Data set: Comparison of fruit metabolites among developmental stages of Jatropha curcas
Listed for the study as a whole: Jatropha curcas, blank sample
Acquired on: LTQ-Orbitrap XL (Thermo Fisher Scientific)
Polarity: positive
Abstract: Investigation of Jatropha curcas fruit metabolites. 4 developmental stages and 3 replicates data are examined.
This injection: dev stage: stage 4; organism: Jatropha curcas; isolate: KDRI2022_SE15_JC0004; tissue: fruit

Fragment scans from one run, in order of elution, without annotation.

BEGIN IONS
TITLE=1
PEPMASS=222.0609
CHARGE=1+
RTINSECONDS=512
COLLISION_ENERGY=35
186.9590 100
204.1094 26
169.0886 17
204.8271 14
113.1200 13
152.1640 8
180.0094 5
END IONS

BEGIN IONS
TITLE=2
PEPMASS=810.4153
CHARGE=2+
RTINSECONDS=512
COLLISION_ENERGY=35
736.3371 100
737.1182 94
680.5113 49
679.7772 43
1164.4226 29
801.8808 27
788.0502 26
722.6232 23
666.0761 20
1165.4985 18
1065.3904 13
1221.4851 13
793.2626 9
1222.5049 8
1066.4177 8
1166.4829 7
994.4006 7
681.4301 6
789.1088 6
727.6294 5
723.4992 5
667.0648 5
793.9722 5
308.2765 4
1223.5280 3
995.4263 3
456.1423 3
END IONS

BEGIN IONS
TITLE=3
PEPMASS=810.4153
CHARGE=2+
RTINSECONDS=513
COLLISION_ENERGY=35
736.6033 100
680.0754 47
801.7676 26
737.6443 18
1164.4244 17
1165.5186 11
788.6467 10
787.8002 9
723.1137 8
666.6689 8
1065.4241 8
1221.4410 7
722.3771 7
665.8654 7
802.5391 6
793.4643 6
680.8738 5
1222.5332 5
1066.4451 5
727.7668 4
994.3627 4
1166.4783 4
681.5374 3
END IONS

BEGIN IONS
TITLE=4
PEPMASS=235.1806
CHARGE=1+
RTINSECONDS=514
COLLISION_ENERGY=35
86.0765 100
87.0667 52
166.1460 8
END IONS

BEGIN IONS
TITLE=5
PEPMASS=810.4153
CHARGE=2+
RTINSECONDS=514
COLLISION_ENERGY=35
736.5689 100
679.8323 29
680.4822 29
1164.4709 17
737.5640 16
666.1364 15
788.0427 15
801.7829 14
722.5641 13
1165.4092 12
1221.5028 9
1065.4341 6
793.6273 5
1222.4670 5
994.3994 5
789.2308 5
1166.4065 4
1066.4434 4
802.5070 3
723.6379 3
END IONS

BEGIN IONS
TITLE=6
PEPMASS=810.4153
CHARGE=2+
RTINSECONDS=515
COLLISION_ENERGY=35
737.0178 100
736.3275 82
680.0798 66
801.9024 47
1164.3680 29
788.1195 24
1165.4395 18
681.0901 18
666.5344 14
1221.4865 13
1065.3586 12
723.0517 11
665.8066 10
793.1833 10
722.3122 9
1066.4204 8
738.0795 7
1166.4456 7
1222.6141 7
994.4615 7
789.2332 6
794.0121 4
308.2889 4
456.1094 4
728.5808 3
END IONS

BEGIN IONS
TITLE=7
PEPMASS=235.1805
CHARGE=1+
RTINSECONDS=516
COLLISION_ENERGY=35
86.0592 100
87.0780 55
166.0978 10
END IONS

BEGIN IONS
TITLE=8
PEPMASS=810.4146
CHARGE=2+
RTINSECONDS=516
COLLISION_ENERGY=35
736.5941 100
680.5726 30
679.7979 26
1164.4424 18
737.5699 16
788.0078 15
801.7377 14
666.0489 13
1165.4438 11
1065.4078 8
722.3321 8
1221.4272 7
723.1513 6
793.1269 5
1222.5286 5
1066.3608 5
1166.3616 4
794.0643 4
788.8089 4
727.6988 3
994.3481 3
END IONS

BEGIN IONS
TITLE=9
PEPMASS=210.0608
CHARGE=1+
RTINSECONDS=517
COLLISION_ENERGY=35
192.9093 100
174.9763 10
191.0259 5
END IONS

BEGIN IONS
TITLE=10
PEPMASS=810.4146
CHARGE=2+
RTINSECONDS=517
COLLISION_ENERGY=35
737.0013 100
680.2761 48
802.2444 46
1165.4944 21
736.3574 17
666.2325 16
722.9465 14
788.2908 14
681.0342 11
1164.4467 9
1222.5249 8
1066.4220 8
789.0352 7
1166.5261 7
803.0181 7
1221.5613 6
1065.4622 5
794.1902 5
738.0645 4
667.1163 4
1223.5206 3
679.6453 3
728.6192 3
END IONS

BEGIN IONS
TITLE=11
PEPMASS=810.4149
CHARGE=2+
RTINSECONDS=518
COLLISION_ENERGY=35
736.5703 100
680.5226 32
679.7784 30
737.5147 22
1164.4230 19
801.7037 13
1165.5007 12
787.8167 10
666.5772 10
1221.4537 9
723.0481 9
665.8008 7
722.3477 7
1065.5049 6
793.1628 5
788.4250 5
1222.4580 5
1066.4031 5
789.0538 5
1166.4690 5
994.3323 4
727.7748 3
794.0803 3
END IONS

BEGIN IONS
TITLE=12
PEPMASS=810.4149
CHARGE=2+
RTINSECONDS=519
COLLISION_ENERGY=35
736.7372 100
680.3502 72
802.1849 57
737.4846 27
1165.4724 21
1164.5212 16
722.7208 16
788.2263 15
666.1094 14
1066.4238 11
1222.5349 9
1166.4459 8
789.0199 7
803.0012 7
723.4952 6
667.0228 6
1221.4880 6
1065.3037 6
995.4899 4
736.0142 4
728.0682 4
1223.5375 4
308.2534 3
793.7718 3
END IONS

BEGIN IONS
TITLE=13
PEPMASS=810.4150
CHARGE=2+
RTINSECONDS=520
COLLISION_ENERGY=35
736.3691 100
737.0410 89
680.5613 52
679.8259 46
1164.5038 29
722.6356 21
1165.5096 20
801.7990 20
788.5673 18
787.9021 16
665.8445 13
1065.4460 13
1221.5159 13
666.5372 13
737.9913 10
1222.4966 9
1066.4949 7
793.2719 7
994.4136 7
1166.5376 6
802.5174 6
728.1430 5
723.4274 5
308.1277 4
794.0699 4
1223.4166 4
456.2455 3
681.9422 3
END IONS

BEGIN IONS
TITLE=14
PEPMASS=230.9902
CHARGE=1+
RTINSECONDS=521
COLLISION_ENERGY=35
213.0837 100
142.1677 96
186.9888 76
186.1030 28
70.0225 25
184.0939 24
174.1853 15
185.0759 15
170.1386 14
114.0058 12
188.9695 12
214.2269 11
168.0527 10
170.9812 8
159.0901 8
188.0069 7
203.1635 7
201.1028 7
208.1563 6
195.1930 6
116.1350 6
194.1476 5
158.1529 5
168.9997 5
161.0798 5
165.9912 4
140.0908 4
221.8339 4
183.2206 4
126.1598 3
130.1263 3
END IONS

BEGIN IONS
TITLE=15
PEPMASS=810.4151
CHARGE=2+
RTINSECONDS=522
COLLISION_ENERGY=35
736.5870 100
679.7848 29
680.5194 28
737.5699 21
1164.4019 19
666.0627 13
1165.4830 13
801.6964 12
788.6827 10
787.8496 9
722.4661 8
1221.4358 7
1065.3916 7
723.1212 6
1222.5125 5
1066.3826 5
793.3354 4
728.1233 4
994.3804 4
1166.4998 3
END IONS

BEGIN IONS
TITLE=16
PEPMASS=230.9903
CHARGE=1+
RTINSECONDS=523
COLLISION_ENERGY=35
142.0891 100
186.8354 76
213.1515 66
211.9849 38
174.2060 27
184.1659 18
188.9868 15
143.1314 15
214.1060 13
185.1581 12
170.0346 11
202.0282 7
223.0139 7
203.1846 7
194.0420 7
124.1259 6
157.1159 6
220.9896 5
169.1181 5
151.0357 4
168.1103 4
114.9745 4
171.1475 4
149.1207 4
195.2215 4
200.9159 4
157.8823 3
173.1013 3
END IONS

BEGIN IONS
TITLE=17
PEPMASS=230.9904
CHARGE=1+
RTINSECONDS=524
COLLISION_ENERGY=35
142.1822 100
186.9293 67
213.1376 59
212.2230 49
185.1238 22
186.2372 19
189.0134 17
70.0804 14
202.1826 14
143.0785 13
184.0865 13
221.2710 11
159.1461 11
188.0522 9
124.0347 8
203.1838 7
195.2013 7
170.1175 6
194.0482 6
171.0884 5
207.0986 4
126.1533 4
222.7460 4
135.1153 3
END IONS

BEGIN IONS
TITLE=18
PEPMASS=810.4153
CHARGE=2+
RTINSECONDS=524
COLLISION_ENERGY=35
736.5692 100
680.0590 50
1164.4115 18
737.5693 18
722.5843 17
801.7166 17
1165.5115 13
681.0375 12
788.5622 10
787.7530 9
665.8438 8
1221.4749 7
666.5651 6
1065.4006 6
1222.5867 6
793.1514 6
1066.3788 5
1166.4661 4
802.7045 4
994.4149 3
456.2322 3
308.2733 3
END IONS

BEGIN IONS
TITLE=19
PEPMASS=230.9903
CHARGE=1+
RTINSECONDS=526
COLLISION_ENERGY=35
142.1107 100
213.1194 70
187.1177 53
70.0504 28
184.1202 18
174.1309 18
143.0294 13
170.0772 10
215.1355 9
172.0336 8
214.2695 8
185.0581 7
171.0699 7
202.8537 6
114.0520 5
162.1911 5
173.0254 5
188.9945 5
229.2811 5
125.0823 5
194.1012 4
196.2110 4
99.1098 4
183.1634 3
221.0012 3
197.1415 3
202.0766 3
END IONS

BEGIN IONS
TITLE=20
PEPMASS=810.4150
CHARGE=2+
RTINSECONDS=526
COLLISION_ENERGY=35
736.2841 100
737.0729 89
801.8289 59
679.7791 53
680.4749 46
1164.4884 34
788.1444 25
666.0367 23
802.5269 16
1165.5326 16
1221.4387 14
723.0925 14
1065.4087 13
722.3599 11
793.1721 9
1066.4911 8
994.4047 7
1222.4722 7
727.6181 6
308.2736 5
793.9269 4
456.2578 4
1166.5271 4
995.4431 4
788.9498 4
END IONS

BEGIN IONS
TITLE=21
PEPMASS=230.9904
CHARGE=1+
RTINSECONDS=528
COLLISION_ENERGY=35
142.0790 100
213.1685 71
212.1559 47
186.9310 40
174.2186 24
211.2664 19
143.1219 18
184.1003 13
214.0271 12
114.0657 9
194.0306 9
202.1732 8
124.0731 6
124.8808 5
171.0947 4
116.0214 4
185.1514 3
189.0682 3
END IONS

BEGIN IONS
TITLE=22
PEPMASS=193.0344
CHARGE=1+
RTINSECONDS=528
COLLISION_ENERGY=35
174.9171 100
147.0235 7
END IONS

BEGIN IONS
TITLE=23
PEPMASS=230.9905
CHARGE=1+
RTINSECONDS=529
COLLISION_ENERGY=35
186.8967 100
142.1478 91
213.1859 66
174.0650 33
170.9927 28
195.2257 12
194.1600 11
203.1436 10
114.0140 9
184.1310 9
122.1258 8
185.1505 8
170.1774 8
187.9028 7
132.1110 7
195.9416 6
155.0206 6
124.1328 6
215.9735 6
183.1922 6
208.0689 5
189.1181 5
116.0640 4
81.0029 4
149.1897 4
124.8819 3
END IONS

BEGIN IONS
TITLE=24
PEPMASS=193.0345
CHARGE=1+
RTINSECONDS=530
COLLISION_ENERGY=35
174.9839 100
146.9984 5
END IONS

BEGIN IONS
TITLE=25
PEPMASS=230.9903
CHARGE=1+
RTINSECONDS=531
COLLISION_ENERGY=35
142.0140 100
213.0026 86
212.1379 54
186.9826 53
174.1582 41
70.0739 29
213.9485 24
143.0918 17
184.0545 12
202.2400 12
175.1958 11
170.1795 10
168.1473 9
158.0930 8
189.0124 7
194.9259 6
196.1761 5
151.9393 5
188.1016 5
116.1058 4
169.1609 4
185.0652 4
149.1566 3
171.1653 3
203.0090 3
END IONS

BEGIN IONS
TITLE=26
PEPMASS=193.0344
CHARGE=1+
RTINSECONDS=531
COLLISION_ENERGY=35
175.0574 100
174.4376 8
147.0233 6
END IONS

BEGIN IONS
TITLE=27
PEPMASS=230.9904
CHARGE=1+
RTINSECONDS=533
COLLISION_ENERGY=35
213.0691 100
211.9623 53
143.0510 23
187.1657 18
203.2121 14
157.0107 10
194.0484 9
184.2213 8
168.8728 8
193.1151 6
160.9655 6
189.1869 6
102.0938 5
171.9550 5
150.9124 5
126.0113 4
195.0663 4
128.9840 3
201.0857 3
99.0016 3
123.0904 3
END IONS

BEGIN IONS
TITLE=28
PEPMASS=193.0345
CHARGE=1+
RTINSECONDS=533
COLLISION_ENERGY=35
174.8767 100
146.9437 7
END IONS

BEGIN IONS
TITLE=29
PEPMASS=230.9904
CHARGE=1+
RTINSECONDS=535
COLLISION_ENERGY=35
213.0091 100
142.1224 71
212.0231 62
186.8493 53
170.1847 20
194.0821 17
69.9890 14
174.1794 14
214.1695 12
203.1360 9
86.1153 7
114.0313 7
124.0867 7
193.0683 6
135.0744 6
201.2093 6
184.1958 5
125.9831 5
185.2239 4
148.9449 4
148.0549 3
202.2545 3
146.1114 3
129.0433 3
END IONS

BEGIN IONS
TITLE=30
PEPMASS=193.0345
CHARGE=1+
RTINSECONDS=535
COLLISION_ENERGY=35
174.9298 100
146.9671 7
END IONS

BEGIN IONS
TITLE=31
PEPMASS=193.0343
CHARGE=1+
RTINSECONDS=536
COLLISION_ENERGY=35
175.0747 100
174.4137 8
147.0051 6
END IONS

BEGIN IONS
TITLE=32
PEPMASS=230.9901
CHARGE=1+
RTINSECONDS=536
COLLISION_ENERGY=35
142.1692 100
213.0043 68
187.0452 43
174.0835 30
211.9111 29
203.1356 18
213.9834 10
187.9463 8
184.1456 8
211.1393 8
169.9349 8
186.1817 7
188.8992 7
70.0387 6
185.2309 6
133.0970 5
165.9408 5
170.8888 5
124.0597 3
END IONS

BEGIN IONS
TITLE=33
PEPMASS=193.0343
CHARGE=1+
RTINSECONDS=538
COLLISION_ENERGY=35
175.0574 100
147.0857 5
END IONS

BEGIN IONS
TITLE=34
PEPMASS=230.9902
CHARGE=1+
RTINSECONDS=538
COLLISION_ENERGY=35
142.0350 100
213.1856 98
187.0324 59
174.2195 22
186.0262 19
143.1422 17
184.9120 15
169.0721 14
170.0583 14
210.7996 10
184.0779 10
88.0351 10
172.0692 9
189.1026 8
126.1600 8
147.0647 8
171.2139 7
154.8501 6
183.2169 5
79.0870 5
159.0993 5
86.0602 5
116.1559 4
80.0642 4
203.0204 3
134.0737 3
112.8804 3
END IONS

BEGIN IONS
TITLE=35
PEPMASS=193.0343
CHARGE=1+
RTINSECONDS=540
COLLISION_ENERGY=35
174.9288 100
146.9814 6
END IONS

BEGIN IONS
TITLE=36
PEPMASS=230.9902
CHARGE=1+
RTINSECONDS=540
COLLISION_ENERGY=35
213.1730 100
142.1328 90
187.0679 59
212.2687 44
185.1714 37
186.2035 19
70.0943 18
214.1186 17
155.1782 10
222.0642 10
184.1199 8
96.0875 7
114.0252 7
203.0042 7
124.0671 6
188.2349 5
124.9131 5
125.9454 5
200.9670 4
170.0686 4
123.0597 4
176.1512 4
131.1291 4
156.9228 3
146.9038 3
165.9904 3
192.9447 3
END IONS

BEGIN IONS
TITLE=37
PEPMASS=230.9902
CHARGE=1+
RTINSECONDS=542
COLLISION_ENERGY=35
142.1568 100
213.1940 90
212.1336 56
187.0338 46
186.2243 37
214.1934 18
143.0395 18
184.1245 17
170.0740 14
185.0848 9
149.9601 9
86.0846 8
175.1633 8
211.2349 8
148.9751 7
137.9448 7
214.9920 5
139.1366 5
203.1555 5
189.1089 5
187.9910 5
158.0831 4
202.1691 4
157.0504 4
195.2293 4
132.1402 3
204.1558 3
133.1336 3
166.0027 3
END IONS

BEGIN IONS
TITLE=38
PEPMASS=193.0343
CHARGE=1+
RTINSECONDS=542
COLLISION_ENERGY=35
175.0215 100
147.1109 5
END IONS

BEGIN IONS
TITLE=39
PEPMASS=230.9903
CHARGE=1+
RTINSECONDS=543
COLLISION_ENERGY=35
213.0205 100
212.0676 57
186.9489 42
171.2117 18
186.1730 15
169.9677 12
124.1492 11
70.0894 10
123.0593 7
126.1672 7
187.9860 7
148.0054 7
183.9310 6
193.1573 5
194.1550 5
176.0659 5
172.1286 4
121.8422 4
132.0817 4
156.8144 4
204.8724 4
183.1252 4
166.1961 3
150.9704 3
END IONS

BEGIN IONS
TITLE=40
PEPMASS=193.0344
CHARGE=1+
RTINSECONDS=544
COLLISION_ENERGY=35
174.9037 100
147.0530 6
END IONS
